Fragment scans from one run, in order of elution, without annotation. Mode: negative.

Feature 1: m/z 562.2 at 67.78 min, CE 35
544.4 , 100
540.2 , 7
518.3 , 60
502.5 , 6
486.3 , 6
484.5 , 4
482.5 , 8
475.4 , 6
444.3 , 22
443.3 , 5
431.4 , 27
426.1 , 15
411.0 , 8
409.3 , 9
403.3 , 12
341.1 , 5
324.3 , 7
289.3 , 6
280.2 , 5
270.2 , 8
269.0 , 71
242.1 , 5

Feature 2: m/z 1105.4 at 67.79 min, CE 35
1087.4 , 100
1069.5 , 17
1057.4 , 78
1039.4 , 11
1009.4 , 4
963.3 , 27
945.5 , 4
929.3 , 5
923.5 , 5
915.5 , 5
909.5 , 51
908.7 , 6
907.6 , 3
905.1 , 2
891.5 , 13
861.5 , 12
767.4 , 3
727.6 , 4
725.5 , 8
713.5 , 21
712.5 , 5
711.7 , 3

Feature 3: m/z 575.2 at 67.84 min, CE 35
557.2 , 18
539.0 , 1
531.3 , 13
513.4 , 9
503.3 , 3
485.2 , 1
457.3 , 100
453.4 , 6
439.2 , 6
413.3 , 12
401.3 , 22
395.2 , 2
385.3 , 1
369.3 , 2
357.4 , 2
339.2 , 1
284.1 , 1

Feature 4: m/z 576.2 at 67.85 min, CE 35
558.1 , 32
557.1 , 3
532.4 , 21
531.5 , 8
514.3 , 8
513.3 , 3
503.6 , 2
498.3 , 3
472.1 , 4
458.2 , 100
457.2 , 57
454.4 , 4
453.6 , 4
440.2 , 12
439.2 , 4
414.3 , 8
413.3 , 12
402.3 , 24
401.4 , 13
396.3 , 3
386.4 , 2
326.4 , 3

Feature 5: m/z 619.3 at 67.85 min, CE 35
601.4 , 13
585.5 , 22
575.5 , 70
549.2 , 5
541.5 , 10
523.4 , 28
453.2 , 14
414.6 , 5
377.2 , 100
359.2 , 85
343.2 , 5
327.3 , 6
325.2 , 55
307.2 , 6
283.0 , 6
277.0 , 6
248.1 , 6
238.0 , 5
231.1 , 5
213.0 , 4
197.9 , 5
197.2 , 6

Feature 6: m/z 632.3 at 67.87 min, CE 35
614.2 , 4
588.3 , 3
564.2 , 1
557.3 , 2
514.4 , 2
510.2 , 2
503.0 , 5
359.4 , 19
357.4 , 1
306.2 , 2
272.2 , 100
254.1 , 23
220.9 , 2
209.8 , 1
192.2 , 1
179.0 , 4

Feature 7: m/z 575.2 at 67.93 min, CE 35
557.2 , 16
531.2 , 14
513.3 , 10
503.3 , 5
469.3 , 2
457.3 , 100
453.3 , 5
441.1 , 1
439.3 , 11
413.3 , 15
409.5 , 2
401.2 , 25
395.4 , 2
385.4 , 2
369.3 , 2
363.2 , 2
357.3 , 1
339.2 , 2
284.2 , 2

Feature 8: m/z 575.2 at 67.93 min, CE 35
558.2 , 16
557.3 , 8
532.4 , 17
531.2 , 11
514.3 , 8
513.3 , 6
504.4 , 3
503.5 , 4
483.5 , 2
471.2 , 2
469.2 , 2
458.4 , 75
457.2 , 100
454.3 , 5
453.5 , 4
440.2 , 4
439.2 , 7
414.3 , 6
413.3 , 15
402.3 , 15
401.1 , 8
369.5 , 2

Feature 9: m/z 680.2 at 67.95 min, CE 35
665.4 , 1
662.2 , 23
644.4 , 16
564.4 , 3
551.4 , 2
550.6 , 2
422.2 , 100
404.2 , 82
388.3 , 2
386.2 , 68
385.6 , 5
370.2 , 3
368.1 , 5
352.1 , 5
334.0 , 10
308.1 , 2
306.2 , 12
290.1 , 1
288.1 , 2
274.1 , 2
272.1 , 2
254.0 , 4

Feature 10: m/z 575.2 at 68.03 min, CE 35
559.2 , 3
558.3 , 19
532.3 , 15
531.4 , 4
516.4 , 3
515.4 , 2
514.4 , 5
513.5 , 4
504.3 , 7
503.6 , 3
458.2 , 100
457.2 , 33
454.4 , 6
453.2 , 2
440.3 , 8
439.3 , 5
414.4 , 7
413.4 , 4
402.2 , 37
401.3 , 5
364.2 , 4
286.2 , 2

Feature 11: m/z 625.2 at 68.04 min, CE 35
610.3 , 2
515.4 , 1
505.2 , 52
461.4 , 73
460.7 , 5
446.3 , 4
445.3 , 1
385.2 , 4
367.1 , 100
353.1 , 3
352.2 , 3
351.2 , 1
341.3 , 99
337.1 , 1
326.1 , 5
309.2 , 1
297.2 , 2
282.2 , 1
229.1 , 2
217.2 , 1

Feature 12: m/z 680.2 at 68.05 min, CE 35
662.4 , 29
661.7 , 4
657.8 , 2
644.3 , 9
633.9 , 2
564.3 , 3
560.5 , 2
422.2 , 100
404.2 , 89
388.1 , 4
386.2 , 56
370.2 , 4
368.1 , 2
352.2 , 17
334.2 , 8
308.3 , 2
306.2 , 10
288.0 , 4
285.0 , 2
274.2 , 5
254.2 , 2
210.3 , 3

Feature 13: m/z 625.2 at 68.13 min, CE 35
610.3 , 3
505.2 , 58
461.3 , 79
446.2 , 4
385.1 , 5
367.1 , 100
353.2 , 5
352.2 , 3
351.2 , 2
341.2 , 95
339.2 , 1
327.3 , 1
326.2 , 4
297.2 , 2
282.2 , 2
229.0 , 2

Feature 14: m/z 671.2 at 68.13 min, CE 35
663.2 , 67
661.7 , 14
653.5 , 53
652.4 , 30
648.9 , 32
639.5 , 24
638.1 , 14
636.0 , 12
627.5 , 100
626.4 , 17
625.3 , 31
575.3 , 29
564.9 , 13
545.5 , 16
537.1 , 13
531.1 , 23
521.5 , 17
435.2 , 37
334.0 , 23
312.9 , 12
245.0 , 16
211.0 , 13

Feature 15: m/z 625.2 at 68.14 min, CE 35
611.4 , 1
610.3 , 3
506.3 , 15
505.2 , 52
462.2 , 21
461.2 , 85
447.4 , 2
446.3 , 5
385.1 , 3
368.1 , 22
367.2 , 94
353.2 , 5
352.1 , 2
351.2 , 2
342.2 , 19
341.2 , 100
339.2 , 1
327.2 , 2
326.3 , 4
297.2 , 2
282.1 , 1
229.0 , 2

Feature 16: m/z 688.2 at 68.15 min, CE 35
625.3 , 100

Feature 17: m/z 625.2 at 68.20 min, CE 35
610.2 , 3
505.3 , 56
461.2 , 82
446.3 , 3
445.3 , 1
385.1 , 3
367.2 , 98
353.2 , 6
352.0 , 2
351.3 , 2
341.1 , 100
326.3 , 4
309.1 , 1
297.2 , 1
282.2 , 2
229.0 , 2

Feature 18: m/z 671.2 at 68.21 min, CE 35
656.2 , 21
652.9 , 89
639.2 , 43
638.2 , 52
628.5 , 22
627.6 , 100
626.4 , 37
575.5 , 74
557.3 , 27
535.6 , 17
510.4 , 21
500.8 , 35
495.1 , 18
429.5 , 21
426.4 , 18
373.3 , 64
317.5 , 19
310.2 , 20
306.0 , 39
299.2 , 50
288.2 , 29
225.2 , 25

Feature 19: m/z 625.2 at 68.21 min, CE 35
506.3 , 15
505.2 , 59
462.2 , 22
461.2 , 93
446.2 , 4
385.8 , 1
384.9 , 3
368.2 , 21
367.1 , 94
354.3 , 2
353.3 , 5
352.3 , 1
351.3 , 2
342.2 , 20
341.2 , 100
337.1 , 1
326.2 , 2
229.2 , 1

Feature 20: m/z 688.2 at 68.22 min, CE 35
625.3 , 100
624.2 , 1

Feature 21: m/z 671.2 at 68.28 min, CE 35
654.7 , 68
653.7 , 76
641.6 , 91
639.3 , 83
627.9 , 28
627.1 , 100
625.3 , 34
617.5 , 49
581.6 , 20
575.5 , 56
572.2 , 21
546.6 , 46
523.5 , 25
491.8 , 39
477.1 , 31
413.0 , 27
343.4 , 36
341.4 , 96
311.0 , 61
307.4 , 53
306.3 , 58
255.5 , 21

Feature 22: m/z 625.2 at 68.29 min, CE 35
611.3 , 1
610.4 , 3
506.2 , 18
505.2 , 55
462.3 , 31
461.2 , 92
446.2 , 4
386.1 , 1
385.0 , 4
368.2 , 24
367.2 , 100
353.3 , 7
352.3 , 2
351.5 , 1
342.2 , 20
341.2 , 99
327.2 , 2
326.2 , 5
309.2 , 1
297.2 , 2
282.1 , 1
229.1 , 2

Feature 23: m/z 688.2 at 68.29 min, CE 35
625.3 , 100

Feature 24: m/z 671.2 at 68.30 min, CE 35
662.9 , 46
656.8 , 59
654.2 , 90
653.2 , 55
649.9 , 79
644.4 , 65
630.0 , 32
628.1 , 68
626.2 , 66
617.7 , 35
584.6 , 28
565.6 , 28
509.4 , 31
480.6 , 33
380.8 , 23
378.3 , 37
342.0 , 100
329.2 , 30
310.4 , 23
307.1 , 30
306.1 , 67
264.4 , 31

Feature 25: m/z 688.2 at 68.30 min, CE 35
671.8 , 1
670.5 , 3
657.4 , 1
656.5 , 2
645.4 , 2
626.4 , 100
625.3 , 77
431.2 , 1
430.1 , 2
376.1 , 1
239.3 , 1

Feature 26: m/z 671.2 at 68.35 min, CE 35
657.2 , 15
654.5 , 17
644.5 , 20
642.0 , 100
636.3 , 38
628.6 , 45
626.4 , 23
576.6 , 51
574.1 , 49
550.3 , 16
481.3 , 49
480.4 , 22
457.0 , 19
413.8 , 15
373.2 , 15
366.9 , 16
354.2 , 30
341.0 , 44
323.3 , 37
307.3 , 27
293.0 , 14
269.1 , 14

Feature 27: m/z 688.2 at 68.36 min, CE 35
671.2 , 2
657.5 , 1
645.4 , 1
643.2 , 2
626.3 , 100
625.2 , 11
583.8 , 2
552.4 , 1
506.4 , 1
461.2 , 2
417.3 , 1
356.3 , 1

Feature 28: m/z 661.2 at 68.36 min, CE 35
625.3 , 100

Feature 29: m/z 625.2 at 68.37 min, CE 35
611.4 , 2
507.3 , 12
506.2 , 57
505.3 , 25
463.2 , 15
462.3 , 100
461.2 , 32
447.3 , 4
386.1 , 3
385.0 , 3
369.2 , 11
368.2 , 59
367.2 , 45
354.1 , 3
353.2 , 6
352.1 , 3
343.2 , 8
342.2 , 58
341.2 , 56
327.3 , 3
283.3 , 2
282.3 , 3

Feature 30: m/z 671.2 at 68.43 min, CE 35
654.4 , 29
653.3 , 27
642.3 , 88
640.4 , 62
628.6 , 100
627.5 , 35
626.2 , 33
607.9 , 15
585.2 , 20
583.7 , 32
576.7 , 52
572.0 , 31
533.4 , 50
521.6 , 24
517.5 , 18
472.7 , 52
468.3 , 17
430.3 , 17
414.2 , 40
308.1 , 42
297.1 , 20
285.3 , 22

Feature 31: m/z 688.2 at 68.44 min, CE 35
674.3 , 2
671.2 , 2
670.4 , 2
666.2 , 2
662.3 , 3
660.6 , 1
645.5 , 5
644.4 , 5
643.1 , 1
628.6 , 2
626.3 , 100
625.5 , 11
623.9 , 1
597.6 , 2
583.5 , 2
581.0 , 4
545.2 , 1
477.0 , 2
462.5 , 1
416.2 , 1
397.2 , 1

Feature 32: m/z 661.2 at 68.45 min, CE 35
625.3 , 100
615.1 , 1

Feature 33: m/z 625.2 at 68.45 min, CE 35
507.2 , 5
506.1 , 35
505.1 , 12
463.3 , 21
462.3 , 100
461.4 , 40
446.6 , 2
430.3 , 4
369.2 , 3
368.2 , 32
367.2 , 25
354.3 , 4
353.3 , 2
343.2 , 6
342.2 , 33
341.2 , 27
327.3 , 2
298.3 , 3
297.1 , 2
283.1 , 5
282.2 , 5
281.2 , 2

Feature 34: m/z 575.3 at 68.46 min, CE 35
575.4 , 2
557.3 , 9
531.3 , 9
529.8 , 1
513.1 , 1
457.3 , 10
446.1 , 15
443.1 , 1
424.2 , 4
413.4 , 2
401.4 , 2
383.5 , 1
367.0 , 1
359.4 , 100
358.7 , 3
352.9 , 1
342.1 , 1
329.1 , 2
215.0 , 7

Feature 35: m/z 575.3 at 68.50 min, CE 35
566.1 , 2
560.3 , 1
558.5 , 1
531.4 , 6
514.5 , 1
513.2 , 2
457.3 , 5
446.2 , 23
359.4 , 100
268.2 , 1
249.2 , 2
215.1 , 3
171.1 , 1

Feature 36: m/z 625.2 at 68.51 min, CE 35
507.2 , 3
506.2 , 27
505.3 , 9
463.2 , 20
462.2 , 100
461.4 , 62
431.3 , 2
430.3 , 5
429.2 , 2
385.2 , 2
369.2 , 2
368.2 , 12
367.2 , 12
354.3 , 3
353.3 , 3
343.2 , 4
342.1 , 25
341.1 , 20
297.2 , 2
283.2 , 5
282.2 , 9
281.2 , 2

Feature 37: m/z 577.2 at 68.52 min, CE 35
560.4 , 41
559.2 , 16
533.3 , 100
531.2 , 18
517.2 , 83
489.3 , 31
473.4 , 24
459.2 , 36
441.4 , 22
406.2 , 40
403.1 , 23
388.4 , 28
385.3 , 42
376.3 , 40
370.3 , 20
361.4 , 68
360.3 , 85
359.3 , 32
358.4 , 29
320.1 , 22
316.4 , 26
302.3 , 73

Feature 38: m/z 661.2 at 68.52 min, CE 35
643.4 , 1
625.3 , 100
531.4 , 2

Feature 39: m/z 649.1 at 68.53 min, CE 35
648.8 , 6
631.4 , 3
627.2 , 4
619.4 , 3
618.4 , 4
617.3 , 6
616.5 , 4
608.6 , 4
605.4 , 100
604.0 , 3
603.1 , 5
602.3 , 7
587.3 , 3
561.3 , 4
546.5 , 3
417.3 , 4
397.3 , 12
390.3 , 13
388.2 , 4
375.7 , 4
366.4 , 3
272.0 , 13

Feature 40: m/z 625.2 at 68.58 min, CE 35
505.2 , 15
461.2 , 100
429.3 , 4
367.1 , 10
353.2 , 2
341.1 , 21
337.1 , 2
297.1 , 3
282.2 , 7
281.1 , 2

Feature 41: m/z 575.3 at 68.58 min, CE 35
557.2 , 3
531.4 , 3
457.2 , 2
446.2 , 17
359.4 , 100
249.0 , 1
215.0 , 5

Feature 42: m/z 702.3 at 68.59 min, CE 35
675.2 , 1
658.4 , 3
656.0 , 1
615.4 , 62
597.3 , 4
582.5 , 1
571.4 , 6
460.5 , 1
444.2 , 17
395.3 , 2
366.3 , 3
357.1 , 100
339.2 , 17
325.2 , 6
323.1 , 1
307.4 , 1
255.2 , 1

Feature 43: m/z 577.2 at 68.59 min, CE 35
560.3 , 34
559.4 , 19
533.3 , 47
517.1 , 68
515.3 , 24
489.2 , 18
473.3 , 17
471.4 , 44
459.3 , 14
441.3 , 20
406.2 , 26
388.3 , 26
385.4 , 21
376.3 , 25
361.4 , 89
360.4 , 69
359.4 , 22
358.3 , 27
334.3 , 24
320.2 , 17
316.3 , 14
302.2 , 100

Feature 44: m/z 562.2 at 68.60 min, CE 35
544.3 , 30
518.2 , 29
510.5 , 23
502.3 , 9
500.3 , 10
499.2 , 6
491.2 , 9
484.3 , 7
442.5 , 11
441.2 , 6
435.9 , 10
426.3 , 9
412.5 , 7
400.4 , 8
373.9 , 6
365.3 , 6
340.3 , 12
311.1 , 5
306.2 , 29
269.2 , 100
254.4 , 6
237.3 , 6

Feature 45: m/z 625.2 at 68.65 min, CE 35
505.2 , 16
461.2 , 100
429.3 , 5
367.2 , 11
353.3 , 4
341.1 , 24
309.1 , 3
297.2 , 3
282.2 , 7
281.1 , 3

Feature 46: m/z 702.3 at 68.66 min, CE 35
684.4 , 2
658.4 , 5
615.3 , 64
611.1 , 2
597.3 , 3
575.5 , 2
571.5 , 6
444.2 , 20
366.4 , 4
357.2 , 100
339.2 , 18
325.2 , 9

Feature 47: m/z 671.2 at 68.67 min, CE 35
657.3 , 35
653.1 , 38
641.3 , 81
640.4 , 34
638.5 , 34
637.7 , 100
635.0 , 31
625.1 , 72
606.2 , 47
595.6 , 33
576.5 , 43
575.3 , 47
571.1 , 33
489.2 , 34
477.3 , 44
463.5 , 27
432.5 , 45
385.8 , 45
369.2 , 40
349.2 , 42
311.1 , 32
310.0 , 35

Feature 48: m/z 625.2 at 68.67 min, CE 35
563.2 , 2
506.2 , 6
505.1 , 16
462.2 , 28
461.2 , 100
430.3 , 1
429.4 , 3
385.1 , 1
368.2 , 3
367.1 , 9
353.2 , 4
342.0 , 4
341.1 , 18
337.2 , 1
297.0 , 3
283.3 , 2
282.1 , 7
281.2 , 3

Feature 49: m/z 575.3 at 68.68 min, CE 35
557.3 , 6
531.2 , 4
515.6 , 2
457.2 , 1
446.0 , 15
413.5 , 1
359.3 , 100
261.9 , 1
215.1 , 4
171.3 , 2

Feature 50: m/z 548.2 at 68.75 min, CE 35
306.1 , 100
288.1 , 6
272.2 , 7
254.1 , 6
210.1 , 1
179.1 , 2

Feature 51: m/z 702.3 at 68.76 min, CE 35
683.9 , 2
658.4 , 6
655.8 , 1
639.1 , 2
615.3 , 60
597.2 , 3
571.3 , 4
515.3 , 1
504.0 , 2
444.2 , 22
390.3 , 1
366.3 , 2
357.2 , 100
339.2 , 14
325.2 , 6
252.0 , 1

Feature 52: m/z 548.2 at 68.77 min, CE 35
531.3 , 4
517.0 , 1
505.4 , 1
411.2 , 1
307.2 , 80
306.1 , 100
289.1 , 4
288.2 , 8
273.2 , 6
272.2 , 9
255.2 , 4
254.1 , 10
180.2 , 1
179.1 , 2

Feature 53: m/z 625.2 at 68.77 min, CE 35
610.2 , 2
590.5 , 1
580.7 , 1
579.3 , 2
560.4 , 1
505.2 , 17
501.1 , 2
488.5 , 1
470.5 , 1
461.2 , 100
446.5 , 2
431.5 , 1
429.3 , 3
367.2 , 21
353.3 , 2
341.1 , 27
337.3 , 1
325.2 , 1
306.2 , 1
297.1 , 3
282.3 , 8
281.1 , 2

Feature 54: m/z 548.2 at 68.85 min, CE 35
306.1 , 100
288.2 , 5
272.1 , 5
254.2 , 8
210.2 , 1
179.1 , 1

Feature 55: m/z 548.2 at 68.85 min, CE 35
307.1 , 44
306.1 , 100
289.2 , 3
288.1 , 5
273.1 , 3
272.2 , 5
255.0 , 4
254.1 , 8
210.1 , 2
179.1 , 2

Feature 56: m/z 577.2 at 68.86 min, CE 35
560.4 , 24
533.2 , 67
517.3 , 47
515.3 , 30
489.4 , 11
473.3 , 20
471.2 , 26
459.3 , 29
453.4 , 9
406.3 , 15
403.3 , 16
390.3 , 10
388.2 , 30
385.3 , 18
376.4 , 22
373.2 , 9
361.2 , 9
358.2 , 15
343.1 , 9
320.2 , 11
316.4 , 31
302.3 , 100

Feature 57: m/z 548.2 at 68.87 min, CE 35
532.1 , 2
454.4 , 2
308.1 , 100
307.1 , 40
306.1 , 30
290.2 , 6
289.2 , 2
288.3 , 1
274.2 , 2
273.1 , 2
272.2 , 4
256.2 , 2
255.2 , 3
254.1 , 7
211.0 , 2
210.0 , 2

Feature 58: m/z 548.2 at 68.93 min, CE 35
306.2 , 100
288.1 , 6
272.1 , 5
254.2 , 6
179.1 , 1

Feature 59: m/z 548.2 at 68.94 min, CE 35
307.1 , 46
306.1 , 100
289.2 , 2
288.1 , 4
273.2 , 3
272.1 , 6
255.2 , 2
254.2 , 5
210.1 , 2
179.1 , 2
177.0 , 1

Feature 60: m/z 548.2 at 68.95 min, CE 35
532.2 , 3
514.1 , 2
506.5 , 1
454.3 , 4
308.1 , 100
307.1 , 50
306.1 , 38
290.2 , 5
289.3 , 2
288.4 , 2
274.3 , 3
273.3 , 3
272.1 , 13
256.4 , 1
255.1 , 2
254.0 , 7
220.0 , 2
210.1 , 1
180.0 , 1
179.1 , 3

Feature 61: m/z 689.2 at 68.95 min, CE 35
671.4 , 75
667.6 , 90
645.4 , 42
642.8 , 51
632.0 , 31
617.6 , 40
607.2 , 37
605.3 , 100
599.5 , 29
597.2 , 87
586.9 , 69
581.2 , 44
556.2 , 34
555.3 , 61
501.5 , 44
461.6 , 49
430.4 , 57
421.7 , 36
396.0 , 34
386.0 , 29
357.1 , 28
330.8 , 50

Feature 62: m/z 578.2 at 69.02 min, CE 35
560.2 , 23
534.3 , 64
533.4 , 64
518.1 , 78
517.2 , 18
516.2 , 29
490.2 , 18
472.3 , 42
459.2 , 20
407.2 , 22
406.3 , 24
389.4 , 27
388.4 , 41
385.4 , 35
377.3 , 24
376.3 , 31
336.1 , 27
328.5 , 17
317.2 , 30
316.3 , 31
303.3 , 56
302.2 , 100

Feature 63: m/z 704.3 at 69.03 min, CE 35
686.3 , 3
658.3 , 2
617.2 , 2
608.1 , 3
575.4 , 7
557.2 , 2
542.3 , 1
503.5 , 1
446.2 , 2
444.2 , 2
426.9 , 2
378.3 , 4
359.4 , 23
358.6 , 5
345.3 , 2
344.2 , 100
326.3 , 16
256.2 , 2
215.3 , 10

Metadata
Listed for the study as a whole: Petroselinum crispum, blank sample
Instrument: LTQ-FT (Thermo Fisher Scientific)
This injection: tissue: root; treatment: cultivation shelf grown; cultivar: Paramount; organism: Petroselinum crispum
Title: LC-MS analysis of parsley
